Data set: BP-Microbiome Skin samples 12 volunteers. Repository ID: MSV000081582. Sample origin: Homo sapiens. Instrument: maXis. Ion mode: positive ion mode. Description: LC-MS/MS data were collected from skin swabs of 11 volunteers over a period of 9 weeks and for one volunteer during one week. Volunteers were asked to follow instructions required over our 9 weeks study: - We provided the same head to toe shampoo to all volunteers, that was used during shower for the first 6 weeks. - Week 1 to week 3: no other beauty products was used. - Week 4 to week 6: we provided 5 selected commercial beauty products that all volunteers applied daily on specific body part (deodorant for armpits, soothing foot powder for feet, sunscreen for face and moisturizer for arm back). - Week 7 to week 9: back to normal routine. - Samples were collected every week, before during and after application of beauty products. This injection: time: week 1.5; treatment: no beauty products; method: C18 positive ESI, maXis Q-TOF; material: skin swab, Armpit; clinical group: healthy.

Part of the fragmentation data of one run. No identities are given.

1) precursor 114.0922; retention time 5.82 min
97.0653  19.41
114.0911  100.00

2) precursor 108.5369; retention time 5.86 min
97.5123  47.66
98.5133  100.00
98.7036  8.06

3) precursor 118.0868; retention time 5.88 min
99.0417  17.55
99.9896  22.45
100.0433  22.05
118.0845  100.00

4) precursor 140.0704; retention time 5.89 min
84.9682  36.60
85.1020  46.44
99.0417  43.75
102.9696  59.81
120.9851  56.25
121.0310  49.10
125.0686  46.44
140.0727  100.00

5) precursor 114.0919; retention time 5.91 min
94.0571  14.75
114.0915  100.00

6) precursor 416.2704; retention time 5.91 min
85.1038  19.65
140.0709  19.23
149.0206  26.49
151.0953  30.76
231.0658  27.34
269.9774  32.47
312.8326  24.78
319.2835  100.00
319.3250  19.23
336.3148  38.04
337.1039  23.93
357.1768  21.79
392.1683  38.45
398.1671  22.22

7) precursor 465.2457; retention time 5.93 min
140.0661  34.81
161.1185  20.53
262.9195  20.53
316.9419  20.53
337.2496  25.00
338.3238  23.66
350.1705  18.75
364.1571  21.88
385.2912  100.00
386.2929  30.35
399.1690  28.12
407.2697  21.42
415.2810  20.09
462.3501  23.66

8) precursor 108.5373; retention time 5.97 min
77.9999  78.32
87.0069  100.00
98.9013  16.66
99.0160  33.33

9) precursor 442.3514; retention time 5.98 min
121.0988  33.59
195.1196  39.21
235.1633  32.79
245.2220  47.19
261.0760  58.40
293.2139  44.80
319.2042  33.59
349.8175  47.19
363.3159  50.39
364.3137  39.99
404.1834  41.60
426.3694  36.01
440.2273  44.80
442.3545  100.00

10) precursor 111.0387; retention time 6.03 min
87.0050  75.00
88.0223  86.13
96.0086  100.00
99.0127  98.63
101.8849  13.89

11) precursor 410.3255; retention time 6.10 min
89.0587  43.70
101.0640  36.43
151.0929  37.08
255.1548  43.70
290.0771  37.08
301.2094  33.76
311.2550  100.00
333.2949  33.76
341.2411  35.11
351.2546  35.11
372.1752  35.11
388.2455  36.43
391.1967  44.36
410.3195  72.17

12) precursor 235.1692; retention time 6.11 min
179.0826  32.42
191.1138  21.62
193.9411  14.60
211.0145  23.24
213.0030  36.21
217.0286  36.21
217.1106  22.71
217.1955  19.46
219.0540  26.49
235.1719  100.00

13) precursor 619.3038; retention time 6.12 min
133.0867  26.51
155.1764  20.89
200.1555  22.89
254.1522  20.48
429.2516  21.29
439.1892  22.89
446.8169  21.29
474.1368  19.27
487.1153  22.08
499.3510  35.74
525.0867  19.27
599.4543  20.48
603.3398  22.49
619.3057  100.00

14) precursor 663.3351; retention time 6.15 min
137.1034  54.54
139.1149  56.05
284.1518  40.16
307.1936  43.19
317.2004  37.89
399.2426  46.22
421.2984  40.92
561.2333  39.40
569.3202  42.43
592.9836  38.65
627.3906  62.11
647.4290  37.89
659.2479  42.43
663.3353  100.00

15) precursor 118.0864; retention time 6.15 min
99.0416  23.02
118.0856  100.00

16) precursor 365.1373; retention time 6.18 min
189.0528  57.42
226.9474  51.85
296.9566  59.24
323.8703  68.51
325.1667  83.34
326.1245  29.62
337.1404  53.72
343.1753  100.00

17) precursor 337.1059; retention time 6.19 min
85.1001  37.06
204.0471  5.17
209.1273  62.94
212.0091  56.88
221.0890  40.53
235.9077  31.88
245.9604  33.62
278.8886  22.41
280.0351  25.85
335.2450  46.56
337.1031  100.00

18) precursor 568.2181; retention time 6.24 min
106.0400  64.79
134.0918  64.79
149.0580  100.00
149.0860  51.86
162.9913  47.22
205.9255  56.49
259.0434  61.13
341.1147  53.71
342.8880  53.71
388.9663  75.93
487.3565  94.43
489.3774  59.28
520.7816  50.93
520.8542  60.21

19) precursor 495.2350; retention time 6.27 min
109.0996  76.38
200.9718  70.82
204.9965  90.29
252.0868  100.00
278.9614  76.38
357.2442  70.82
373.2110  77.78
389.2563  69.47
399.3021  72.22
412.0464  88.89
413.2579  80.58
416.2677  72.22
417.3009  73.62
480.2945  79.18

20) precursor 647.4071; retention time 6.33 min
79.9876  23.84
94.0648  21.19
111.1231  20.20
122.1006  20.20
123.1140  25.83
133.0854  20.20
159.0410  21.19
179.1251  20.53
311.2255  21.52
470.3955  21.52
485.3417  20.53
579.0952  22.52
630.3849  20.86
647.4058  100.00

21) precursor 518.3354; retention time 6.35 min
133.0854  30.49
164.8952  30.00
177.1205  28.49
178.1394  27.49
239.1489  26.49
243.1220  31.01
270.1994  36.50
341.2996  25.49
365.1480  32.50
379.2534  25.00
421.3525  100.00
422.3586  34.01
438.3826  65.48
463.3939  30.49

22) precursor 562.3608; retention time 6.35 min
87.0458  24.26
177.1257  23.13
195.1167  19.40
228.9823  19.78
345.2258  17.91
392.9243  19.40
450.8093  21.26
458.0601  23.13
465.3737  20.90
468.4315  26.12
482.4121  100.00
483.4029  28.37
501.2575  20.15
540.5271  19.40

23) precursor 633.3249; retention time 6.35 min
121.0659  39.58
133.0831  78.66
168.1016  29.17
247.2152  40.62
269.0863  35.94
324.9658  28.12
364.1838  27.08
365.1372  29.69
436.8759  27.08
439.0392  29.69
459.3161  27.08
507.1128  27.61
556.1258  27.61
633.3167  100.00

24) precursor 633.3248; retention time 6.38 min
173.0003  11.72
195.0972  11.27
215.1057  10.58
237.9577  14.26
381.2341  15.64
429.2554  13.56
469.3654  10.80
513.3708  12.65
522.7248  10.58
533.4097  14.71
553.4256  11.96
599.4052  12.88
631.2037  11.72
633.3246  100.00

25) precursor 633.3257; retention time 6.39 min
121.1052  21.70
165.0918  20.42
283.1707  25.54
287.1453  20.85
292.9108  23.83
299.1013  19.58
333.9647  19.58
365.0947  22.56
367.3163  20.85
410.0433  25.95
415.2647  31.49
513.3784  21.28
601.3212  23.40
633.3232  100.00

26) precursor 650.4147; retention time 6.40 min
109.1038  23.88
111.0413  36.82
126.1356  25.88
133.0876  37.82
134.0986  22.89
135.1204  26.37
139.0750  34.33
177.1192  37.82
231.1230  27.86
333.0752  23.88
430.2074  22.39
570.4511  100.00
571.4568  58.69
647.3732  26.37

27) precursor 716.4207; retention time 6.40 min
239.1429  11.74
241.0527  11.11
252.1625  12.16
288.9267  14.26
354.8622  11.74
562.0199  15.93
562.5007  13.83
618.2552  11.32
619.4386  100.00
619.4985  13.00
620.4421  44.43
621.4420  13.83
678.3669  15.93
709.6670  16.56

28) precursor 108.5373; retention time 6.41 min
97.5182  42.26
98.5127  100.00

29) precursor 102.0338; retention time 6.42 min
79.0198  84.62
84.0908  69.24
88.0253  100.00
97.0261  80.22
100.0294  54.93

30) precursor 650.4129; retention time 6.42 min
129.0842  27.61
133.0923  35.74
133.1198  30.76
135.0950  33.94
164.9157  25.78
232.1276  23.54
278.8985  35.30
284.2625  24.89
402.0042  24.44
405.3032  25.78
457.3287  28.52
553.4338  49.32
570.4557  100.00
572.4510  28.05

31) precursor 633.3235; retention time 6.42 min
141.1269  12.65
191.1056  13.11
240.9602  11.00
281.0939  11.71
295.2120  12.88
306.1667  12.88
398.8377  11.71
447.9395  11.94
477.1370  11.24
502.3208  14.51
513.3851  18.03
553.4388  10.77
614.4307  11.00
633.3230  100.00

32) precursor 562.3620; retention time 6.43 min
117.0940  27.78
133.0854  30.10
165.0970  26.39
200.1386  26.39
211.1560  39.82
221.1421  28.25
283.1708  24.07
346.9974  22.68
465.3867  23.14
466.3744  28.71
482.3959  100.00
483.4046  26.39
484.4077  28.25
559.2854  23.61

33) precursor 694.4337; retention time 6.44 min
125.1329  31.18
134.0917  34.40
151.1465  30.64
214.9425  34.40
265.1613  32.79
336.9285  36.01
344.2217  33.33
345.3033  26.88
351.0118  30.64
374.7604  40.33
471.7545  30.64
613.9328  31.18
614.4869  100.00
615.4859  51.07

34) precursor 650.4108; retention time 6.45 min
123.1153  20.70
125.1352  30.47
180.1455  25.39
185.1020  25.39
213.1567  29.69
237.1519  20.31
311.2871  20.31
327.1446  20.70
327.1950  25.78
401.2032  23.83
470.8741  20.70
553.4487  23.83
570.4611  100.00
571.4636  45.70

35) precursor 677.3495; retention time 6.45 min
89.0625  10.70
107.9668  9.03
147.0854  8.53
184.2186  9.70
240.0845  9.03
276.9100  8.70
291.2766  13.38
534.3010  8.70
557.3970  10.03
575.4048  13.88
576.4860  11.54
597.4601  9.53
619.1849  8.70
677.3503  100.00

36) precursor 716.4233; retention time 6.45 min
137.1336  24.89
177.1325  23.63
199.2171  21.94
227.1210  27.86
251.0809  22.36
263.0904  24.05
369.2124  27.00
393.2711  29.96
417.7924  24.05
613.0662  23.63
619.4378  100.00
619.5065  26.59
620.4371  59.91
711.9833  23.63

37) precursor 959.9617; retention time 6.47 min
227.1299  23.58
235.0228  24.61
275.2022  26.15
338.2286  30.76
345.2218  28.20
460.2791  29.74
538.1722  33.33
645.2604  24.10
678.3305  25.12
766.9235  24.61
793.3637  24.10
844.8647  23.07
883.9222  26.66
959.9689  100.00

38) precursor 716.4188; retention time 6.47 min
97.0965  10.97
102.0655  11.33
173.1206  11.33
269.1676  13.49
291.1951  9.89
312.1259  12.05
322.8618  10.07
390.7755  10.61
549.3765  12.41
568.1252  10.61
575.4504  10.97
616.4719  12.23
619.4360  100.00
621.4494  14.03

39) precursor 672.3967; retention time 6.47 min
136.1228  13.78
177.1192  14.49
233.0626  12.35
274.1611  14.26
283.1873  15.67
446.0940  13.78
463.2566  12.59
548.3519  13.31
575.4074  100.00
575.4863  16.39
576.4199  17.33
591.4014  19.01
652.2225  14.97
654.4888  15.67

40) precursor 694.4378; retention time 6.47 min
89.0604  39.01
128.1530  45.39
161.0150  46.09
173.0971  46.80
246.1441  45.39
414.7544  45.39
468.3236  39.72
485.3001  43.26
511.0641  38.31
553.1805  41.14
598.4485  46.80
607.3156  41.85
614.4766  78.03
615.4868  100.00

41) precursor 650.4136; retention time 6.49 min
102.0676  55.57
109.1038  52.78
133.0854  100.00
167.0645  51.86
173.0710  54.64
203.0628  56.49
208.1279  56.49
221.1391  55.57
442.9382  77.78
553.4305  73.14
570.4514  83.35
570.4603  78.71
571.4644  52.78
622.7269  52.78

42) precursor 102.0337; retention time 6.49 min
79.0162  94.67
99.5289  100.00

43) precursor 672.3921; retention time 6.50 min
147.1023  26.42
227.1510  23.58
265.1679  23.11
325.2704  25.00
382.7806  23.11
395.1815  25.46
418.0648  23.11
430.8675  25.95
538.1125  24.06
575.4155  100.00
577.4023  23.11
577.4325  30.66
638.1552  26.88
652.1671  24.52

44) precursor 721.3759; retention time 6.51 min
133.0808  25.90
177.1115  29.54
209.1100  24.10
261.2141  25.00
265.2133  29.10
298.2701  25.46
372.2288  28.17
387.2706  25.00
397.2156  26.37
425.1797  22.73
602.4567  32.74
623.3276  23.63
678.1241  23.18
721.3814  100.00

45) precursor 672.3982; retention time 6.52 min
165.0944  21.88
207.1140  17.19
240.2356  17.19
347.1382  23.05
407.1784  19.14
425.3437  17.19
450.1765  23.05
461.8248  22.27
466.4631  17.97
497.7822  25.78
556.1072  18.75
575.4131  100.00
576.4254  38.67
669.4139  17.97

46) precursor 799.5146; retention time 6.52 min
133.0833  48.46
191.0891  41.11
311.2768  35.57
442.8422  36.21
455.7317  34.96
475.1763  36.82
478.2972  43.55
492.8049  33.74
598.9580  36.21
676.4841  39.87
678.3054  34.35
702.5396  73.63
703.5486  100.00
779.2835  36.21

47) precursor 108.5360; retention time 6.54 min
87.0032  100.00
88.0260  84.47
101.1398  15.52
102.8584  36.21

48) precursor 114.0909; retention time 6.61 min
114.0907  100.00
114.1378  11.27

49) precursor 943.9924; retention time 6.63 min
94.0705  27.20
221.1359  28.88
271.0855  25.95
284.2655  20.08
309.2000  21.34
448.3557  20.92
449.3692  23.85
450.3831  21.75
456.1428  30.96
458.2895  25.51
565.7016  22.18
874.9964  20.92
879.5361  20.51
943.9891  100.00

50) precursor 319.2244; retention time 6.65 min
75.0420  54.89
107.0721  41.19
151.9419  52.95
198.2139  44.10
207.1024  59.79
235.1387  40.18
239.2320  46.08
248.8870  39.21
254.9101  45.11
259.0817  22.55
285.2462  100.00
305.2697  40.18
312.6917  30.40
317.2641  44.10

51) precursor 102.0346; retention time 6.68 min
79.0162  100.00
88.0223  53.47
97.0222  33.33

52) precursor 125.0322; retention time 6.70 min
104.0311  100.00

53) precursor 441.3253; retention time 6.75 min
89.0585  100.00
103.0480  67.09
117.0918  35.47
151.0316  58.06
166.0868  42.58
169.1909  37.43
232.1334  45.80
257.2354  35.47
272.2257  34.20
351.6935  37.43
385.1917  44.51
434.2990  43.24
435.2938  43.24
435.3394  35.47

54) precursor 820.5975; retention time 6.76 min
87.0414  20.07
133.0844  37.67
146.0889  23.94
157.1264  31.35
175.0932  21.83
212.1305  24.65
256.8339  27.47
267.1656  22.89
288.9132  21.48
435.3480  24.65
485.3922  24.65
493.3167  21.13
803.5676  36.62
820.5950  100.00

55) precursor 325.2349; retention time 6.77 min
80.9469  51.32
90.0538  54.00
135.1134  40.70
189.1647  39.82
217.0402  40.70
265.2520  100.00
277.1316  40.70
283.1138  39.82
293.1694  45.14
301.1711  67.24
305.2472  37.16
306.2465  57.52
309.1758  34.52
325.2302  81.40

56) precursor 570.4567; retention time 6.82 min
89.0579  53.61
102.0515  35.94
117.9604  33.98
127.1558  39.21
133.0886  38.57
165.1020  33.33
185.1317  35.94
413.2175  39.87
486.3476  33.98
512.3820  34.64
519.5301  41.82
553.4250  43.80
554.4205  35.30
570.4507  100.00

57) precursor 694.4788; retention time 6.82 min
80.0551  73.88
127.1087  52.18
137.0591  77.16
171.1333  64.13
199.1246  66.31
236.9621  54.35
311.2907  81.51
312.2876  71.73
405.2150  60.85
407.2946  54.35
462.8034  57.60
488.7618  60.85
615.5009  60.85
694.4730  100.00

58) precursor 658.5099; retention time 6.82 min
89.0614  32.96
133.0880  36.35
168.0397  41.48
177.1126  36.94
239.1368  40.92
311.0487  28.98
317.1508  36.35
325.2382  26.15
395.1855  30.10
579.4156  27.27
617.3610  36.94
638.4113  32.96
641.4756  38.65
658.5164  100.00

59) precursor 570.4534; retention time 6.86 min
120.9871  50.93
125.0951  45.36
185.0803  43.53
223.1419  59.28
239.1674  43.53
291.1747  55.57
303.1927  61.13
386.1834  44.43
399.2424  50.93
422.7847  49.07
504.2649  62.94
512.8724  46.29
553.4359  84.28
570.4548  100.00

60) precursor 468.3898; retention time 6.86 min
80.0586  24.01
140.0760  25.98
170.1983  27.17
177.1087  35.82
227.1389  24.41
239.1490  38.96
283.1776  44.87
298.7335  28.34
366.2921  25.59
421.3920  25.98
451.3613  100.00
452.3665  34.64
462.8503  25.98
468.3943  51.95
